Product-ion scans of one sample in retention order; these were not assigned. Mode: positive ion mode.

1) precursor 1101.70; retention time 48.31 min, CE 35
339.22 8
485.26 28
486.40 6
504.26 6
607.20 7
647.30 37
665.31 100
873.80 4
891.42 8
892.37 8
970.34 7
988.40 5
1043.43 14
1083.55 34

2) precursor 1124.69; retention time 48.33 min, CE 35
863.44 2
864.60 2
994.64 6
995.61 7
1037.60 3
1038.64 3
1065.69 99
1066.64 100
1095.58 3
1096.68 3
1105.63 22
1106.60 25

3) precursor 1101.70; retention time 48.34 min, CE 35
339.18 5
485.32 25
486.21 6
504.09 4
607.32 11
647.31 40
664.78 12
665.39 100
891.33 9
892.32 8
970.45 9
988.32 7
1043.44 20
1083.63 34

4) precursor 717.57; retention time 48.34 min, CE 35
340.80 14
429.05 26
430.23 22
446.17 31
475.05 16
491.03 14
534.47 16
554.36 19
555.34 37
574.28 53
605.45 87
619.49 100
658.83 68
699.33 30

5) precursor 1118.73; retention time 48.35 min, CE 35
527.14 22
574.50 23
641.49 39
750.39 65
753.56 23
799.53 33
876.82 22
910.66 26
948.58 44
962.65 85
1008.55 100
1021.01 26
1090.25 42
1091.66 83

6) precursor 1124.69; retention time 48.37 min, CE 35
994.47 4
995.64 8
1037.72 2
1038.65 4
1062.69 2
1065.79 69
1066.69 100
1095.54 2
1096.70 5
1105.64 14
1106.66 29

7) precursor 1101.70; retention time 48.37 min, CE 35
339.30 6
391.38 3
485.33 12
486.39 6
504.22 5
607.33 7
647.34 24
665.29 100
891.31 8
892.42 7
970.58 5
988.39 4
1043.41 18
1083.61 29

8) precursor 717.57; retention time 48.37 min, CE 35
371.04 18
376.08 17
421.46 19
445.68 12
475.30 19
504.38 17
554.49 17
555.55 100
574.44 84
597.53 16
605.09 13
605.79 30
619.45 62
651.91 42

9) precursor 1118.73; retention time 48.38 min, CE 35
584.40 12
604.49 26
654.16 25
722.70 14
764.26 14
828.41 26
948.70 22
1005.71 13
1008.65 56
1022.90 21
1057.77 14
1075.37 12
1089.69 15
1091.67 100

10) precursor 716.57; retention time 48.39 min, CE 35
291.58 11
307.30 21
473.39 21
503.01 19
504.35 20
554.45 100
573.39 50
575.64 11
604.35 15
618.67 43
633.26 11
673.32 34
687.57 11
699.27 15

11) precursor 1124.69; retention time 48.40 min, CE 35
994.56 5
995.59 6
1037.65 3
1038.69 3
1065.65 63
1066.61 100
1067.56 2
1095.63 2
1096.72 3
1105.67 14
1106.63 25

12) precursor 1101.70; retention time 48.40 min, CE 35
339.24 5
485.25 18
486.29 6
504.17 5
607.36 10
647.31 29
665.25 100
891.29 7
892.43 6
970.51 6
988.35 5
1043.31 17
1073.60 5
1083.59 39

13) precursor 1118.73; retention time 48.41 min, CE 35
586.49 20
801.19 16
845.68 16
847.82 22
851.66 17
877.66 31
948.79 20
962.63 36
994.39 33
1008.68 59
1075.04 18
1075.74 35
1091.26 100
1100.15 16

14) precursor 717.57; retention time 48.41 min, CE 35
439.30 13
505.32 9
548.61 9
554.24 14
555.40 36
573.31 7
574.40 68
575.57 9
601.29 9
605.44 34
619.49 100
636.45 7
651.27 8
682.12 6

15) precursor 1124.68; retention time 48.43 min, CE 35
863.55 3
898.53 2
994.61 8
995.69 8
1037.66 2
1038.60 5
1065.59 87
1066.59 100
1095.64 3
1096.73 3
1105.66 21
1106.60 28

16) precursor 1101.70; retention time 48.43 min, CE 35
339.19 6
485.36 19
486.40 6
504.29 6
607.23 10
647.23 32
665.25 100
745.35 4
891.39 9
892.40 8
970.56 10
988.53 5
1043.44 18
1083.53 32

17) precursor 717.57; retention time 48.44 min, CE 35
277.23 12
491.14 12
505.48 12
555.15 30
555.77 40
574.54 100
597.51 23
601.53 11
605.41 53
619.42 72
637.32 21
689.53 16
699.14 35
700.82 16

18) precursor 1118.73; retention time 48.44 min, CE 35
435.22 16
598.29 21
722.54 18
785.60 16
843.44 18
900.71 24
907.46 27
915.42 23
962.50 34
985.79 22
1001.37 18
1071.50 19
1090.21 49
1091.52 100

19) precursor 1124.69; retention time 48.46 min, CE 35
863.56 2
994.55 9
995.65 6
1037.71 3
1038.75 4
1065.66 100
1066.64 96
1095.63 4
1096.73 3
1105.61 23
1106.61 26

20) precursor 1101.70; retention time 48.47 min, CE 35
339.26 5
485.23 17
486.32 8
598.19 4
607.33 7
647.34 28
665.22 100
745.48 3
891.37 7
892.38 6
970.56 6
988.52 4
1043.39 11
1083.62 27

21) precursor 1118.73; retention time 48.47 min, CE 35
668.32 15
743.86 13
749.69 13
753.68 16
876.41 25
892.36 12
911.22 14
926.32 12
944.78 19
962.63 22
1073.94 24
1090.61 27
1091.69 100
1100.62 38

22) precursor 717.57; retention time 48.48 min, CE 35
323.05 25
392.28 37
502.97 24
505.96 32
521.43 24
554.54 33
574.60 90
576.39 43
599.47 30
605.48 36
619.48 100
671.02 44
672.74 48
689.52 32

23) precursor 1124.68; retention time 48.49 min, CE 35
994.65 6
995.64 6
1037.60 2
1038.57 4
1065.66 71
1066.66 100
1095.71 3
1096.75 3
1105.67 17
1106.65 25

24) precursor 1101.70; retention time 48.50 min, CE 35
339.07 7
372.24 4
485.30 19
486.29 8
504.23 5
607.47 10
647.26 31
665.26 100
891.38 10
892.42 7
970.41 6
1043.50 17
1073.56 4
1083.72 32

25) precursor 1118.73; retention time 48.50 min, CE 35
538.94 52
651.50 26
654.42 44
711.50 30
722.18 49
777.59 37
817.44 35
935.44 33
962.74 87
1008.48 72
1089.60 47
1090.64 41
1091.49 100
1101.95 27

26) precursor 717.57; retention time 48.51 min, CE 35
262.43 13
289.23 22
305.26 17
429.69 13
479.15 12
553.81 14
555.44 44
574.40 97
605.30 51
611.40 14
619.35 100
672.34 13
699.21 38
700.30 20

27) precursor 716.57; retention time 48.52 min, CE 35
391.29 11
437.34 22
503.41 26
504.38 12
520.55 12
554.35 26
573.50 76
575.35 19
604.49 20
618.15 22
618.75 21
684.19 10
698.54 100
699.48 26

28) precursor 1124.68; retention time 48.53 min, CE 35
994.55 5
995.54 8
1037.83 3
1038.74 4
1065.63 63
1066.63 100
1095.64 2
1096.63 4
1105.60 13
1106.61 23

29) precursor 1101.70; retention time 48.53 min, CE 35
339.05 5
485.28 21
486.17 7
504.19 4
607.28 9
647.34 22
665.33 100
891.36 4
892.35 7
970.36 5
988.40 3
1043.40 19
1073.58 3
1083.65 28

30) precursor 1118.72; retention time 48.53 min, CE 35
602.57 13
811.80 10
833.54 13
877.29 33
914.72 26
962.28 29
983.54 17
994.22 18
1008.60 12
1073.82 11
1076.09 11
1084.69 25
1091.43 100
1092.04 27

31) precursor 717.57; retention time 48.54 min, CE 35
269.27 14
341.04 38
387.13 9
403.22 19
436.48 32
473.29 10
502.90 20
555.48 34
561.24 9
574.46 100
599.29 9
605.38 21
619.43 89
682.54 15

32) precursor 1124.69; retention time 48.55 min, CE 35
863.45 2
994.58 7
995.59 7
1037.76 3
1038.65 4
1065.69 78
1066.64 100
1095.63 3
1096.64 3
1105.64 16
1106.62 28

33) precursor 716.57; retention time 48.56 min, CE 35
311.24 68
317.35 45
392.26 41
437.32 42
438.12 58
496.39 42
504.65 49
553.94 82
554.60 63
573.41 100
604.43 88
633.30 70
654.34 43
698.41 71

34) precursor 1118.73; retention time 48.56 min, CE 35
563.41 9
605.99 22
768.39 9
802.52 7
895.16 10
950.83 17
962.55 10
987.91 7
1008.40 12
1033.44 8
1075.09 7
1075.69 13
1090.85 11
1091.77 100

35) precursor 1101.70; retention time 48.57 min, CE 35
339.18 4
485.32 20
486.31 7
504.36 4
607.36 9
647.34 36
665.34 100
891.52 7
892.37 5
970.42 7
988.39 4
1043.53 21
1073.63 4
1083.57 28

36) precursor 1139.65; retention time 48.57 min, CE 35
1010.64 3
1053.62 3
1081.60 100
1111.59 3
1121.62 36

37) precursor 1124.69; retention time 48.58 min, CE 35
994.72 4
995.60 7
1038.60 4
1065.69 49
1066.67 100
1095.66 2
1096.72 4
1105.62 13
1106.65 28

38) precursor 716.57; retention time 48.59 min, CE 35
357.05 21
366.24 28
407.26 32
437.24 81
438.29 100
469.71 19
517.04 20
520.38 96
554.48 35
573.23 98
575.35 32
598.22 21
604.37 31
618.31 29

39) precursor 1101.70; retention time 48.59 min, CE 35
339.13 4
485.22 20
486.23 7
504.15 4
607.29 8
647.27 32
665.27 100
745.27 4
891.46 7
892.48 5
970.44 6
1043.37 14
1073.58 5
1083.62 29

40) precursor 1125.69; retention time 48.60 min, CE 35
864.43 2
995.60 7
996.61 6
1038.79 4
1039.77 3
1066.62 100
1067.65 81
1096.66 3
1097.76 3
1106.59 20
1107.63 21

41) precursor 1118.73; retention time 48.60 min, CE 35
346.48 32
477.06 38
777.86 33
877.42 37
948.57 42
962.71 48
994.31 47
1007.79 31
1008.63 100
1047.66 32
1061.63 38
1090.97 33
1091.70 51
1101.75 50

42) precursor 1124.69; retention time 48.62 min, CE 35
994.57 4
995.68 6
1037.64 2
1038.65 4
1065.64 55
1066.63 100
1095.76 3
1096.65 4
1105.67 12
1106.62 26

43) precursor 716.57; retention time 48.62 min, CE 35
351.27 24
371.20 13
437.30 69
438.45 79
444.97 31
520.11 54
554.45 40
572.42 18
573.36 100
575.62 18
596.12 16
604.40 29
687.35 16
699.76 12

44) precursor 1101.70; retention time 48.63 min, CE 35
339.18 8
485.32 19
486.33 8
504.28 5
607.32 9
647.20 33
664.70 9
665.37 100
891.51 5
892.37 7
970.44 5
988.52 6
1043.40 18
1083.47 30

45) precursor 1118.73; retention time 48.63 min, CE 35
487.07 26
501.44 24
694.68 28
719.35 33
722.57 28
749.51 29
859.86 27
877.29 86
948.79 44
1008.61 100
1074.54 30
1075.60 37
1090.87 57
1091.68 55

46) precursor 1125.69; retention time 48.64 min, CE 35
995.66 4
996.71 6
1039.64 3
1065.83 7
1066.66 55
1067.59 100
1097.65 4
1106.62 13
1107.69 26

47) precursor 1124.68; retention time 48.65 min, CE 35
863.53 2
994.56 5
995.66 7
1037.66 3
1038.63 4
1065.65 61
1066.64 100
1096.74 4
1105.68 15
1106.66 27

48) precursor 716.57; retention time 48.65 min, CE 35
339.04 15
352.98 16
368.04 23
397.50 14
415.27 28
437.21 100
437.95 35
519.35 58
520.53 46
540.42 65
573.46 78
604.47 78
699.06 38
699.71 44

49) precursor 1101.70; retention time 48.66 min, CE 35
339.28 5
485.27 20
486.27 8
607.31 10
632.34 4
647.30 26
665.24 100
745.32 4
891.30 6
892.34 4
970.45 5
988.45 4
1043.43 15
1083.69 28

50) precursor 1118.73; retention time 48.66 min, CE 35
731.54 21
877.19 31
893.56 25
894.99 24
914.63 25
962.58 18
1008.12 25
1008.87 18
1046.65 22
1075.69 49
1089.74 39
1091.41 100
1092.02 40
1101.54 21

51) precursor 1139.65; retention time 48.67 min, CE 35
1010.55 4
1053.60 3
1081.59 100
1111.65 3
1121.61 39

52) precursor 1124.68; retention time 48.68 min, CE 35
864.48 2
994.63 8
995.63 5
1037.64 3
1038.64 3
1065.67 100
1066.62 86
1095.63 3
1096.64 3
1105.71 22
1106.63 21

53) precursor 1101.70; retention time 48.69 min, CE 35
339.21 8
485.28 26
486.21 9
504.24 7
607.27 8
647.28 37
665.20 100
891.41 7
892.40 6
970.48 6
988.43 6
1043.50 18
1073.45 4
1083.72 30

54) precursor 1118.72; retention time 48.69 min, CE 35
499.22 15
748.44 29
877.53 31
884.91 23
887.38 18
910.15 52
948.41 46
962.50 38
1008.63 77
1021.43 20
1033.48 20
1075.71 29
1088.70 16
1091.57 100

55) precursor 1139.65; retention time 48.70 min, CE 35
1010.50 5
1053.61 3
1081.58 100
1111.63 3
1121.58 40

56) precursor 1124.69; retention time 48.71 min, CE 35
863.54 2
994.58 6
995.59 8
1037.64 2
1038.61 5
1065.67 83
1066.65 100
1095.61 3
1096.74 3
1105.70 18
1106.63 24

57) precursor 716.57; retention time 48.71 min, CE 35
267.47 19
281.02 28
437.28 47
438.57 49
470.52 62
502.99 17
504.25 28
520.43 31
554.23 15
554.98 21
573.39 100
575.64 47
688.49 29
689.34 38

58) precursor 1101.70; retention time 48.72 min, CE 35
339.21 6
391.29 4
485.30 23
486.18 11
607.32 8
647.29 34
665.26 100
891.47 9
892.42 5
970.50 7
988.26 4
1043.43 17
1073.60 4
1083.64 32

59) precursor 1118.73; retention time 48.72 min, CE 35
631.43 12
736.51 16
754.57 19
877.57 20
899.36 20
946.74 12
961.84 18
962.52 12
990.35 11
1075.67 72
1089.83 11
1090.60 30
1091.61 100
1101.73 17

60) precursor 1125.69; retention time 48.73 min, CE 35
994.78 2
995.65 8
996.68 4
1038.62 3
1039.64 3
1065.96 10
1066.69 100
1067.65 70
1096.70 3
1097.73 2
1106.65 25
1107.71 19

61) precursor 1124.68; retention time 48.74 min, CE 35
864.59 2
994.59 6
995.58 7
1037.70 2
1038.64 4
1062.70 2
1065.67 78
1066.65 100
1095.69 3
1096.66 4
1105.64 19
1106.59 27

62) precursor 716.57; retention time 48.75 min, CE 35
322.24 17
399.34 20
437.37 60
438.26 21
503.35 32
520.48 20
533.63 38
573.82 24
575.55 56
604.59 100
618.36 24
640.27 18
685.83 39
698.57 63

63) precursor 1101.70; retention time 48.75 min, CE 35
485.29 23
486.33 6
504.21 6
607.41 10
647.29 41
664.72 8
665.33 100
834.25 5
891.42 10
892.37 5
970.54 6
988.44 6
1043.51 20
1083.60 36

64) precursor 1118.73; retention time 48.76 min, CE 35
419.37 48
488.44 49
542.71 28
654.30 25
799.37 25
833.69 26
915.00 29
948.71 40
1007.21 48
1008.78 32
1061.79 28
1075.55 84
1090.60 69
1091.60 100

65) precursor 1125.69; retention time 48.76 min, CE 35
995.65 7
996.69 3
1038.69 3
1066.61 100
1067.63 41
1096.72 3
1106.65 21
1107.66 11

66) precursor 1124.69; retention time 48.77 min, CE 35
994.61 5
995.62 6
1037.68 2
1038.65 3
1065.63 60
1066.64 100
1095.63 3
1096.75 5
1105.67 13
1106.65 25

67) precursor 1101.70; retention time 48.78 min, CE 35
339.18 5
485.28 18
486.27 6
504.24 4
607.29 10
632.45 3
647.32 31
665.34 100
891.43 6
892.46 8
970.20 4
988.49 5
1043.35 17
1083.66 31

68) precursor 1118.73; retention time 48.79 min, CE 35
431.38 24
906.87 24
909.27 28
910.38 19
916.76 17
930.69 22
984.90 23
985.74 24
1008.14 45
1031.54 18
1075.53 39
1089.89 18
1090.88 100
1091.74 78

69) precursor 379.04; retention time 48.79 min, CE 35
310.01 36
311.05 100

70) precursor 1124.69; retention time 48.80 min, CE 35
864.58 2
994.67 5
995.62 7
1037.60 2
1038.61 4
1065.65 63
1066.62 100
1095.62 2
1096.70 4
1105.65 15
1106.62 24

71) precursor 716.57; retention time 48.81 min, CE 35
341.40 16
385.55 15
418.95 13
422.19 13
429.25 31
433.69 31
502.80 20
506.51 19
520.25 21
554.46 18
573.52 100
575.52 30
603.36 28
685.37 22

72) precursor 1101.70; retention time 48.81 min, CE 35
339.23 8
485.30 21
486.23 7
504.29 6
607.25 11
647.38 31
665.26 100
745.29 4
891.41 6
892.37 8
970.43 8
1043.44 18
1073.47 4
1083.63 33

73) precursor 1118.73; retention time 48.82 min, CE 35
852.75 20
866.13 24
875.21 19
893.28 21
962.38 17
994.23 25
1008.47 100
1015.68 21
1021.78 23
1031.69 23
1075.89 17
1088.73 22
1090.66 33
1091.70 82

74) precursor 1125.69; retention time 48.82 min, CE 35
864.49 2
995.69 6
996.72 5
1038.73 4
1039.64 3
1066.63 100
1067.64 90
1096.60 3
1097.72 4
1106.63 21
1107.66 26

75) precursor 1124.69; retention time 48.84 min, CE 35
863.52 2
994.62 6
995.70 8
1037.87 3
1038.71 3
1065.63 77
1066.62 100
1095.60 3
1096.63 4
1105.68 18
1106.68 28

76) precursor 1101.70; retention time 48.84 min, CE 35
339.18 6
485.25 17
486.15 8
607.32 12
632.38 4
647.29 29
665.26 100
745.40 4
891.37 10
892.35 7
970.48 8
1043.45 14
1073.35 4
1083.61 38

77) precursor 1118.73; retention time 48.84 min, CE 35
425.47 29
558.63 25
586.29 29
588.57 22
654.34 35
736.59 24
763.40 48
876.51 38
877.48 61
906.46 24
962.33 43
971.76 29
1008.42 41
1091.75 100

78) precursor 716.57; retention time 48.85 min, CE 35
243.02 18
332.40 39
353.56 20
420.48 25
428.90 21
438.30 45
473.31 20
504.36 24
519.38 65
554.66 22
573.54 100
575.62 46
604.30 43
698.81 25

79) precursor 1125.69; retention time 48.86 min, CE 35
864.46 2
865.48 2
950.53 2
995.07 3
995.75 7
996.63 8
1038.71 3
1039.65 4
1066.61 92
1067.63 100
1096.66 3
1097.62 4
1106.66 20
1107.69 27

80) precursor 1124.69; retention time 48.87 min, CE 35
864.60 2
994.56 4
995.65 7
1038.69 3
1065.64 53
1066.63 100
1096.73 3
1105.65 13
1106.64 24

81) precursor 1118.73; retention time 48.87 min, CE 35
477.52 15
497.20 26
654.33 15
763.89 16
875.30 24
910.61 19
920.45 41
962.27 26
1008.49 36
1041.47 23
1074.76 20
1075.71 67
1089.67 46
1091.76 100

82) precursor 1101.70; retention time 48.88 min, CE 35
339.15 8
485.29 25
486.30 12
607.29 9
632.33 4
647.27 32
665.27 100
891.37 8
892.48 10
970.55 6
988.45 7
1043.35 18
1073.54 5
1083.55 33

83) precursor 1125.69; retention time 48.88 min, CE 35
864.59 2
995.59 5
996.71 6
1038.60 3
1039.64 4
1065.84 7
1066.73 73
1067.66 100
1096.69 2
1097.72 4
1106.71 15
1107.70 27

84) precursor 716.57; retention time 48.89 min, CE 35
405.17 21
437.31 17
438.40 17
554.66 19
573.48 100
575.74 22
604.48 21
618.44 14
644.58 12
646.56 18
647.28 12
666.87 17
689.14 15
700.60 11

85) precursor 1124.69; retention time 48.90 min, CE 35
864.54 2
994.56 4
995.63 7
1037.67 2
1038.64 4
1065.66 54
1066.64 100
1067.72 2
1096.60 3
1105.81 14
1106.68 22

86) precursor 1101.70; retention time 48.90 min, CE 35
339.27 3
485.27 13
486.22 5
598.46 4
607.19 11
647.41 29
665.29 100
891.22 6
892.41 6
970.50 6
988.32 4
1043.48 13
1073.56 4
1083.59 28

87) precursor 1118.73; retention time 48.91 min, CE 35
625.35 20
654.24 45
782.42 22
836.87 22
910.55 73
912.44 31
962.46 19
1007.74 27
1008.68 95
1025.69 29
1057.80 27
1089.32 58
1090.79 100
1091.70 58

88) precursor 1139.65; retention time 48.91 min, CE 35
1010.61 4
1053.62 3
1081.56 100
1111.69 2
1121.64 36

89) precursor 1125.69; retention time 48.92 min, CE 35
864.44 2
899.46 2
995.59 7
996.63 6
1038.62 4
1039.63 4
1066.61 100
1067.65 93
1096.64 4
1097.62 3
1106.61 24
1107.66 23

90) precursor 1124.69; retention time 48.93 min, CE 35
994.70 5
995.63 7
1037.73 2
1038.72 3
1065.64 64
1066.61 100
1095.63 3
1096.68 4
1105.72 15
1106.73 25

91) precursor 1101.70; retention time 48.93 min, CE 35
485.24 26
486.22 9
504.40 4
598.22 6
607.19 11
647.37 36
665.30 100
745.36 5
891.35 13
892.44 5
970.52 6
1043.51 13
1073.50 4
1083.65 32
